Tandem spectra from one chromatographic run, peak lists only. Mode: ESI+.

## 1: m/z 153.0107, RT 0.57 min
78.9974 382
79.0195 123
90.9788 117
97.0080 999
101.0151 96
104.9975 114
108.9927 87
109.0135 148
110.0207 121
118.0166 68
123.0077 225
140.9798 124
141.0174 298
141.9883 137

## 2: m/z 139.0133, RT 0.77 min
78.9979 370
79.0209 118
95.9972 83
97.0075 999
99.0088 218
104.0147 71
104.9532 84
109.0099 74
115.0237 100
118.0193 248
118.9892 66
122.9700 233
125.9593 91
127.0011 83

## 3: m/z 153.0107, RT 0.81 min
74.9317 100
78.9958 262
79.0192 155
97.0077 999
101.0140 130
104.9583 65
104.9969 215
110.0197 162
123.0084 212
132.0140 56
140.9798 148
141.0181 248
141.9881 77
142.9974 73

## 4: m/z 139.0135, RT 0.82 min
78.9967 394
88.9814 85
88.9934 101
90.9798 73
95.0095 225
97.0077 999
99.0015 189
102.9968 86
108.9486 110
110.0085 80
117.0012 78
118.0177 137
122.9683 310
123.9796 186

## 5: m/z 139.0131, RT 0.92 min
78.9515 44
78.9959 460
79.0226 58
92.9871 47
95.9991 68
97.0079 999
99.0041 97
100.9609 67
106.0191 59
115.0216 103
116.9698 46
118.0206 52
122.9698 57
125.9553 48

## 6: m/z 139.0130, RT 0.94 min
78.9953 262
79.0228 142
80.9903 137
86.0024 69
88.0198 88
95.0104 186
97.0072 999
99.0036 118
109.0153 150
116.9665 107
118.0188 79
120.9932 121
122.9668 75
123.9780 84

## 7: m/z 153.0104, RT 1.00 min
78.9968 219
79.0224 58
88.9670 68
97.0085 999
101.0136 98
104.9963 180
110.0182 164
115.0149 55
118.0167 285
132.0150 94
140.9799 263
141.0177 195
141.9881 130
142.9964 56

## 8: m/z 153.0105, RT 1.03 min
78.9951 291
97.0088 999
101.0163 262
104.9934 359
108.9846 130
110.0191 446
118.0151 207
122.9718 156
123.0133 213
123.9789 157
139.0029 235
140.9787 234
141.0168 302
142.9965 147

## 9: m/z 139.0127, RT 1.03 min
69.9845 102
78.9969 367
79.0206 87
80.9408 87
96.9092 78
96.9683 73
97.0084 999
100.0039 107
104.9585 86
110.0072 137
111.9765 76
117.0766 89
118.0164 127
125.0088 98

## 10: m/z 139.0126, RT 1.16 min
79.0210 53
80.9436 44
87.9908 82
88.9871 42
97.0081 999
97.1090 42
98.0026 45
99.0027 81
104.9603 112
108.9859 51
118.0164 46
120.9894 42
122.9693 62
137.0177 48

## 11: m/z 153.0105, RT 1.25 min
78.9963 178
97.0084 999
104.9926 57
109.0151 69
110.0180 148
122.9654 88
123.0064 105
125.0110 63
132.0143 85
139.0039 76
140.9810 349
141.0187 140
141.9874 112
142.0208 59

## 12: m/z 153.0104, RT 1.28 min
78.9949 684
90.9468 93
97.0085 999
101.0174 145
101.9984 102
104.9956 95
108.9865 136
109.0082 175
110.0103 107
138.9536 126
140.9804 235
141.0152 468
141.9855 268
150.9550 162

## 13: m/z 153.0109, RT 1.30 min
71.9501 72
78.9970 184
79.0208 160
90.9784 80
97.0076 999
104.9952 160
109.0154 105
110.0177 190
118.0173 156
123.0091 72
132.0138 92
140.9791 341
141.0187 172
141.9881 124

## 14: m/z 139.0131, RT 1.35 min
78.9978 242
79.0241 160
97.0084 999
97.8691 47
99.0001 105
104.9562 46
106.0109 71
108.9899 90
109.0124 66
110.9870 45
118.0190 87
119.0066 89
122.9677 58

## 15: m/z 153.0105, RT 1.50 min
78.9957 281
88.9910 54
90.9819 77
97.0085 999
101.0145 103
104.9950 253
110.0203 204
123.0089 340
125.0036 64
132.0106 58
139.0029 63
140.9850 106
141.0195 130
141.9863 297

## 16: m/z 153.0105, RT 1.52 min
78.9968 214
79.0213 164
97.0086 999
101.0087 71
110.0196 119
118.0184 61
120.9865 112
122.9752 72
123.0093 71
132.0124 126
139.0048 70
140.9821 205
141.0173 196
141.9844 68

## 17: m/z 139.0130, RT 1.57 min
72.0660 128
77.9918 60
78.9979 419
79.0217 88
88.9875 90
92.9797 99
96.0036 56
97.0080 999
97.9946 110
101.9873 57
102.9909 69
110.0045 84
116.9680 62
118.0183 82

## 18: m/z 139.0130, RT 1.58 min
78.9970 183
79.0221 56
87.9267 52
88.9891 83
94.9745 45
97.0076 999
98.9545 46
100.9973 142
104.9591 53
106.9501 60
108.9890 101
116.9678 44
120.9899 51
123.9747 66

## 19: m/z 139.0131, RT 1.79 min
78.9959 299
79.9826 96
86.0044 101
88.9621 88
88.9915 141
92.9873 91
95.0112 107
96.0007 244
97.0071 999
97.9940 100
101.9992 104
105.9697 107
116.9678 237
122.9696 125

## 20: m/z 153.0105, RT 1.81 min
78.9966 126
79.0203 183
94.0684 104
97.0079 999
104.9937 105
106.9755 103
110.0185 168
114.0074 93
118.0200 124
123.0068 288
126.9996 144
132.0159 127
138.9470 93
141.0158 191

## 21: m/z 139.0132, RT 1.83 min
77.9868 373
78.1122 352
79.0227 723
86.9953 543
87.9928 401
90.0582 550
95.0098 312
95.9972 473
96.0131 307
97.0052 999
97.9976 727
116.9684 555
122.9867 307
125.0128 302

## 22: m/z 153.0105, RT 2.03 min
97.0078 999
102.9208 148
104.9953 113
109.0106 260
110.0216 256
117.9745 137
118.0152 108
123.0088 280
126.9494 131
132.0129 110
134.9750 118
140.9828 185
141.0116 465
141.9871 119

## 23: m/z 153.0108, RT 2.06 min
74.9303 333
78.9919 299
88.9928 228
97.0076 999
104.9948 291
110.0078 145
111.0918 145
118.0130 275
123.0088 196
140.9783 331
141.0164 281
141.9889 258
143.0162 187
150.9526 153

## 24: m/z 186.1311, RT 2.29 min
77.0049 139
77.0407 229
79.0193 999
95.0177 376
105.0721 67
116.9691 68
117.0745 128
118.9466 73
142.0245 77
153.9149 72
155.9559 73
159.1123 108
163.1150 94
164.1173 87

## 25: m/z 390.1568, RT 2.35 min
130.0661 204
132.0462 310
145.0768 232
155.0604 260
157.0744 175
173.0708 999
174.0744 227
183.0560 164
200.0829 254
240.0770 393
329.1039 179
354.1341 322
355.1142 226
372.1458 569

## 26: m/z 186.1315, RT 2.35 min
73.9295 174
75.0237 145
77.0050 339
79.0209 999
95.0167 279
103.0585 122
125.9607 145
134.9202 125
138.9215 147
141.0659 114
155.9583 124
158.9613 200
163.1202 115
167.9162 162

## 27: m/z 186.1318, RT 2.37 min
77.0400 76
79.0215 999
93.0386 60
97.0349 88
97.0496 62
100.9491 81
114.9717 105
124.9928 80
138.9019 63
141.0728 61
160.9558 68
166.0611 114
167.0730 232
168.0818 304

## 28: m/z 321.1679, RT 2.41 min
84.9587 235
106.9638 44
109.1041 53
118.9449 46
121.1110 59
128.0625 52
136.0336 48
162.9748 131
164.9691 72
180.9868 181
182.9785 64
200.9942 100
261.0062 120
321.1685 999

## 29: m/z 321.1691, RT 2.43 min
84.9585 392
162.9774 94
168.9775 118
171.0042 92
180.9849 267
182.9822 168
196.1072 105
198.9948 261
200.9910 112
220.8802 94
236.0420 74
242.9870 82
260.9964 81
321.1673 999

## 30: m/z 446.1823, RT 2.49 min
130.0650 44
147.0562 470
157.0778 40
169.0762 45
171.0546 91
172.0571 48
175.0872 49
183.0922 84
199.0508 266
211.0869 153
239.0817 88
403.1405 999
404.1447 331
446.1821 210

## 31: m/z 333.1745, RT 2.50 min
93.0698 426
101.0068 317
105.0695 433
117.0698 405
121.1004 739
141.0694 321
143.0843 296
147.0120 310
150.9816 278
159.1167 999
203.1417 272
265.1255 446
272.9869 439
315.1636 356

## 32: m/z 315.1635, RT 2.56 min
77.0346 213
99.0439 204
105.0322 344
105.0702 380
121.1013 208
135.0831 253
135.1146 273
147.0129 221
149.0596 999
157.1061 300
159.1168 346
168.0991 204
265.1249 203
315.1665 541

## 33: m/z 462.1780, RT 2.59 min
132.0443 959
146.0610 759
147.0559 393
173.0714 937
190.0986 604
303.1516 394
305.0893 414
312.1550 772
312.6616 456
345.1335 999
363.1479 935
385.1588 430
403.1659 493
462.1789 549

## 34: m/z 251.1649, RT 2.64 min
79.0538 527
80.0575 228
81.0695 999
91.0551 381
105.0717 169
107.0844 208
117.0697 387
119.0849 401
130.0744 207
131.0872 509
136.0854 203
145.1004 297
153.0932 209
173.0075 332

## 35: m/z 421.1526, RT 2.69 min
120.0463 561
130.0658 999
132.0451 747
147.0574 512
158.0607 358
159.0674 215
171.0602 224
174.0653 252
199.0526 589
227.1721 206
286.0955 312
305.1155 227
314.0978 265
421.1549 979

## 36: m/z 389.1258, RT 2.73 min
129.0477 52
130.0285 47
132.0457 99
143.0613 174
147.0563 999
161.0712 112
169.0755 320
171.0557 205
189.0658 84
197.0696 77
199.0513 297
215.0810 116
225.0662 121
389.1247 893

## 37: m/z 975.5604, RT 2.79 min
84.0434 39
126.0551 444
140.0704 79
141.0544 53
158.0821 131
182.0811 222
200.0921 423
201.0959 37
218.1025 999
219.1060 68
236.1142 82
724.4672 63
758.4719 129
759.4706 35

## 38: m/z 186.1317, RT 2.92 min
77.0065 102
77.0402 53
79.0203 999
80.9986 67
93.0360 58
95.0149 105
97.0315 39
99.0616 45
103.0559 41
113.0293 36
127.0926 58
145.1019 118
157.0975 56
163.1165 217

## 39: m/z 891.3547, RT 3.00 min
130.0660 749
171.0918 581
199.0878 747
200.0920 220
230.0905 315
325.1256 993
397.1761 153
411.1703 496
411.6727 266
420.1761 999
420.6766 253
428.1710 367
429.1778 136
649.2446 242

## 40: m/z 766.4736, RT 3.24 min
84.0439 94
126.0559 584
140.0707 183
141.0555 143
158.0815 257
182.0810 340
200.0926 678
218.1026 999
219.1067 88
349.2529 65
435.3277 224
453.3391 135
495.3477 141
531.3687 80

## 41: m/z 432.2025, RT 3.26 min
133.1009 405
142.0774 380
143.0856 411
145.1031 244
157.1017 999
170.1090 286
177.0209 507
195.1140 229
209.0475 225
213.1286 512
214.1358 221
241.1212 300
265.1250 298
319.1341 225

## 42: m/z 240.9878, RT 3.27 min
84.9591 999
85.9635 299
98.9739 95
102.9721 810
118.0739 112
134.9800 229
138.9924 210
150.9674 110
152.9910 164
155.0858 99
162.9734 390
163.0065 119
180.9850 905
198.9953 270

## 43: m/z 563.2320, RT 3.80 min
81.0683 208
95.0496 788
97.0296 390
113.0606 999
143.0844 300
157.0982 185
159.1168 287
162.0939 165
185.1340 165
213.1283 270
231.1394 783
249.1452 286
343.1921 667
344.1992 266

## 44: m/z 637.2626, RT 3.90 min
93.0706 18
128.0655 22
142.0840 20
143.0881 22
157.1013 46
175.0760 24
219.0649 26
229.1220 229
230.1284 37
349.1286 77
350.1246 31
577.2473 136
578.2394 46
637.2644 999

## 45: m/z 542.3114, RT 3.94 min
190.0492 75
232.0975 253
233.1039 117
234.1100 62
278.1007 69
330.1355 80
438.2637 524
439.2666 94
466.2574 87
484.2707 469
485.2732 127
496.3077 999
497.3111 280
542.3146 185

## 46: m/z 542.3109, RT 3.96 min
190.0509 94
232.0968 308
233.1035 91
234.1119 91
278.1026 90
420.2554 59
438.2647 608
439.2718 65
466.2601 76
484.2728 443
485.2760 68
496.3095 999
497.3089 189
542.3161 238

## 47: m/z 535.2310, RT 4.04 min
103.0582 18
105.0704 16
206.0562 20
229.0160 16
287.0902 176
293.1171 19
299.1166 22
305.0987 23
341.9884 20
457.1791 23
515.5229 19
517.1834 33
518.1245 17
535.2314 999

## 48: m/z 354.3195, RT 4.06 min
75.0248 316
77.0029 939
79.0201 931
80.9995 349
81.0699 289
93.0396 261
95.0182 680
113.0790 357
115.0653 253
117.0718 371
135.0840 314
295.2855 431
313.2910 628
331.3048 999

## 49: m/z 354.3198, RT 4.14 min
77.0409 158
79.0203 999
85.0447 124
93.0374 287
95.0165 519
97.0300 228
97.0505 222
103.0592 151
117.0735 242
131.0878 157
147.0835 359
295.2780 122
313.2914 409
331.2966 410

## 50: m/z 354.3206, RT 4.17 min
75.0254 697
79.0196 930
95.0135 323
99.0619 271
111.0607 161
117.0739 626
119.0822 198
131.0886 190
147.0820 190
295.2815 147
313.2967 570
331.3083 999
332.2985 137
349.3140 144

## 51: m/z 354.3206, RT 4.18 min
75.0270 153
77.0057 167
79.0198 999
93.0365 175
95.0184 295
97.0339 263
113.0807 167
135.0822 188
263.2381 144
313.2840 448
331.3023 755
332.3122 152
349.3145 140
354.3217 260

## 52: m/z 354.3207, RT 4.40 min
75.0257 247
77.0050 243
79.0196 999
85.0473 243
93.0369 363
95.0118 197
99.0626 451
117.0733 310
129.0744 239
295.2790 254
313.2905 530
314.2972 195
331.3057 446
332.3044 236

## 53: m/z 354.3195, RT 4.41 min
79.0199 999
81.0001 105
85.0468 119
95.0152 709
99.0630 191
103.0571 100
113.0775 251
117.0703 139
131.0860 107
295.2737 165
313.2924 763
314.2939 110
331.3047 514
332.3097 202

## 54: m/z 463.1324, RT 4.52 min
149.0453 61
167.0553 73
223.0639 216
224.0659 71
225.0430 999
226.0421 90
227.0253 152
281.0519 145
283.0312 139
285.0094 51
297.0829 76
299.0614 528
300.0614 153
355.0746 95

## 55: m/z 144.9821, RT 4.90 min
78.9986 139
80.9402 35
97.0080 69
103.9530 52
112.9547 106
118.9691 86
121.9645 999
129.1110 41
131.9642 98

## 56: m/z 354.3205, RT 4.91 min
75.0253 121
77.0054 125
77.0421 178
79.0212 999
93.0356 328
95.0172 342
97.0315 215
97.0444 167
99.0623 147
111.0499 122
117.0742 362
313.2947 362
331.3036 305
332.3105 190

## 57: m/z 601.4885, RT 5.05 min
179.0030 98
194.9957 104
197.0110 362
198.9910 213
210.9931 133
213.0057 506
214.9871 189
217.0020 168
229.0024 412
231.0176 81
232.9944 168
247.0116 264
267.0898 106
601.4869 999

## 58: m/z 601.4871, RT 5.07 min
182.9946 86
194.9979 77
197.0105 256
198.9933 250
210.9899 61
213.0068 415
214.9858 181
217.0027 137
229.0011 360
231.0145 108
232.9959 140
247.0101 238
281.1059 77
601.4905 999

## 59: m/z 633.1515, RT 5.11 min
300.0608 7
301.0606 9
357.0673 7
358.0674 7
633.1533 999

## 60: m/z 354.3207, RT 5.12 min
75.0248 144
79.0200 999
93.0376 335
95.0173 212
97.0488 227
99.0639 176
113.0789 186
117.0739 245
147.0835 131
155.1285 123
295.2797 296
313.2935 461
331.3057 398
349.3274 147

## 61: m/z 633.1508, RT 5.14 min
91.0594 8
138.1348 8
170.0570 11
225.0598 12
230.0061 7
268.9900 8
285.0345 10
289.9944 8
302.0508 12
357.0680 12
359.0772 9
374.1090 10
624.4176 7
633.1522 999

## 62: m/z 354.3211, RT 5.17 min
75.0268 298
77.0415 229
79.0204 999
93.0409 140
95.0165 405
97.0332 157
97.1016 161
113.0256 154
117.0753 341
131.0893 239
147.0833 213
313.2921 425
331.3033 609
332.3075 206

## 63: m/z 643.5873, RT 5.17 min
121.0134 113
137.0094 179
139.0229 52
153.0039 259
155.0189 347
156.9994 62
171.0141 999
172.0156 91
173.0167 23
189.0249 21
391.3059 380
392.3119 93
643.5916 588

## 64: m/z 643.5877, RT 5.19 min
121.0130 79
137.0079 222
139.0252 61
153.0042 248
154.0067 35
155.0194 418
156.0200 40
156.9973 52
171.0142 999
172.0138 142
173.0092 36
391.3081 380
392.3061 101
643.5902 487

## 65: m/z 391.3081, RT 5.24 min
75.0252 13
77.0042 8
79.0203 116
80.0208 11
80.9981 7
95.0175 30
97.0339 9
99.0653 8
117.0736 11
131.0557 7
131.0900 10
135.0827 7
149.0231 35
391.3078 999

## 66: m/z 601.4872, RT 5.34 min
180.9800 80
182.9964 77
194.9959 127
197.0111 482
198.9922 195
210.9908 118
213.0061 349
214.9865 227
217.0024 140
229.0006 344
231.0162 86
232.9951 166
247.0110 292
601.4902 999

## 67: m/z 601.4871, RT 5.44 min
179.0021 65
180.9797 66
194.9953 124
197.0118 284
198.9907 131
213.0066 355
214.9870 166
217.0010 130
229.0005 264
231.0147 98
232.9984 167
247.0136 226
267.0901 77
601.4874 999

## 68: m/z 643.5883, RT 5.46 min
121.0127 72
137.0090 197
139.0228 42
153.0037 273
155.0179 366
156.0213 31
156.9994 64
171.0145 999
172.0143 199
173.0125 63
189.0246 32
391.3042 402
392.3105 59
643.5948 561

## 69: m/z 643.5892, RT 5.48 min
121.0146 83
137.0092 224
139.0237 35
153.0048 215
155.0185 456
157.0155 57
171.0138 999
172.0151 55
173.0130 51
189.0259 45
391.3043 369
392.3088 62
602.4926 55
643.5924 646

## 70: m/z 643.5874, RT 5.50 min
121.0141 159
137.0094 205
139.0255 64
153.0039 289
155.0200 331
156.9985 51
171.0135 999
172.0131 114
173.0123 57
389.2886 49
391.3062 455
392.3071 97
602.4943 59
643.5903 597

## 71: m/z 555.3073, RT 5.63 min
79.0211 999
99.0736 25
103.0462 29
147.1188 45
225.0466 88
252.0475 26
253.0419 187
272.2296 25
300.0504 39
303.0168 27
309.1028 143
365.1665 182
371.1199 25
421.2350 94

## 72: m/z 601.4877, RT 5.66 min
182.9955 81
194.9959 151
197.0114 390
198.0126 90
198.9912 224
213.0060 391
214.9858 194
217.0022 160
229.0007 368
230.0024 84
231.0146 116
232.9958 206
247.0116 308
601.4895 999

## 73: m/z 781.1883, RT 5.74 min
223.0661 6
225.0392 9
226.0411 7
287.0096 8
299.0572 12
300.0649 12
301.0580 14
356.0738 6
357.0716 16
358.0708 7
361.0299 9
373.1013 15
374.0992 9
781.1909 999

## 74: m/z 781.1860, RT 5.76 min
74.0481 10
225.0461 28
226.0488 17
227.0433 11
247.0108 10
270.9836 10
285.0106 12
299.0649 17
301.0584 15
357.0693 15
360.0284 12
361.0466 9
431.0876 11
781.1906 999

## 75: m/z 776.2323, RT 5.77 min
73.0466 234
91.0587 307
167.0563 244
223.0635 411
225.0440 749
285.0109 456
299.0626 999
300.0605 215
355.0714 765
356.0692 229
359.0291 544
371.1001 457
429.0862 192
445.1291 145

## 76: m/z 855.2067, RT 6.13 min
73.0432 9
167.0545 13
225.0411 16
226.0481 14
227.0364 11
287.0122 11
299.0589 23
301.0583 26
356.0767 15
361.0184 9
371.1018 10
374.0920 10
431.0841 11
855.2083 999

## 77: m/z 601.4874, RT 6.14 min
194.9954 131
196.9775 63
197.0121 363
198.9907 176
210.9895 82
213.0068 412
214.0077 69
214.9861 175
217.0018 127
229.0009 382
231.0165 114
232.9960 152
247.0127 211
601.4905 999

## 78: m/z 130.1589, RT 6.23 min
106.0378 86
118.9469 69
118.9669 267
130.1614 999

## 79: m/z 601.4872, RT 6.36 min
179.0004 95
180.9799 124
182.9957 97
194.9960 160
197.0115 570
198.9918 320
213.0063 557
214.9864 332
217.0008 120
229.0016 550
231.0173 177
232.9971 267
247.0118 395
601.4895 999

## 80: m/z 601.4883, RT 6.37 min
179.0018 74
194.9960 103
197.0118 366
198.9905 202
210.9907 74
213.0072 385
214.9860 196
217.0004 92
229.0018 336
231.0173 118
232.9965 131
247.0108 271
281.1055 72
601.4871 999

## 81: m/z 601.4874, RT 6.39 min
194.9966 123
196.9801 66
197.0114 350
198.9912 228
210.9902 99
213.0059 358
214.9859 186
217.0004 140
229.0009 372
231.0149 124
232.9953 145
247.0112 285
267.0891 65
601.4869 999

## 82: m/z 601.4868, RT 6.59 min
179.0022 89
182.9947 82
194.9972 151
197.0118 473
198.9906 266
210.9912 80
213.0057 418
214.9863 199
217.0001 127
229.0016 423
231.0175 109
232.9966 196
247.0126 286
601.4896 999

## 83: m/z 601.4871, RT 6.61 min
180.9795 81
194.9946 146
197.0119 453
198.0132 84
198.9914 287
210.9900 94
213.0063 413
214.9852 229
217.0024 139
229.0021 409
231.0149 147
232.9973 244
247.0121 301
601.4890 999

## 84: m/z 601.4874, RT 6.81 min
179.0013 103
194.9953 148
197.0118 497
198.0125 99
198.9915 277
210.9896 108
213.0064 559
214.9857 303
217.0006 135
229.0025 425
231.0142 170
232.9970 225
247.0119 366
601.4875 999

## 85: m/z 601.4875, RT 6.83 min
179.0016 108
180.9807 98
194.9961 144
197.0119 436
198.9915 214
210.9910 79
213.0074 386
214.9865 183
217.0025 109
229.0009 316
231.0175 146
232.9965 206
247.0129 326
601.4892 999

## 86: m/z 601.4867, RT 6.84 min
179.0019 84
194.9971 114
197.0108 365
198.0113 74
198.9909 187
213.0056 376
214.9855 193
217.0011 157
229.0022 389
231.0160 83
232.9962 178
247.0127 277
267.0907 80
601.4893 999

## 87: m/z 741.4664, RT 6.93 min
251.0461 85
327.0804 138
383.1422 280
384.1472 72
439.2083 418
440.2080 140
495.2690 762
496.2718 252
551.3329 431
552.3351 129
607.3953 472
608.3998 196
663.4574 999
664.4620 294

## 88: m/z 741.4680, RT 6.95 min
307.1067 55
327.0786 169
383.1406 350
439.2041 516
440.2111 152
495.2655 703
496.2734 174
551.3351 481
552.3332 156
607.3929 677
608.4030 197
663.4570 999
664.4583 264
665.4572 68

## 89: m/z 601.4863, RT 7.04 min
179.0009 102
180.9821 70
194.9958 125
197.0122 357
198.9912 194
213.0064 387
214.9873 205
217.0002 103
229.0020 342
230.0014 68
231.0152 90
232.9957 137
247.0124 245
601.4887 999

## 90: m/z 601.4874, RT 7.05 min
179.0007 109
180.9814 89
182.9950 95
194.9969 211
197.0117 436
198.9921 250
213.0067 491
214.9874 216
217.0025 173
229.0025 404
231.0165 120
232.9969 243
247.0124 301
601.4907 999

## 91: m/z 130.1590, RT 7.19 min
130.0652 103
130.1610 999

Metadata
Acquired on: Maxis II HD Bruker q-TOF
Run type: standard
Data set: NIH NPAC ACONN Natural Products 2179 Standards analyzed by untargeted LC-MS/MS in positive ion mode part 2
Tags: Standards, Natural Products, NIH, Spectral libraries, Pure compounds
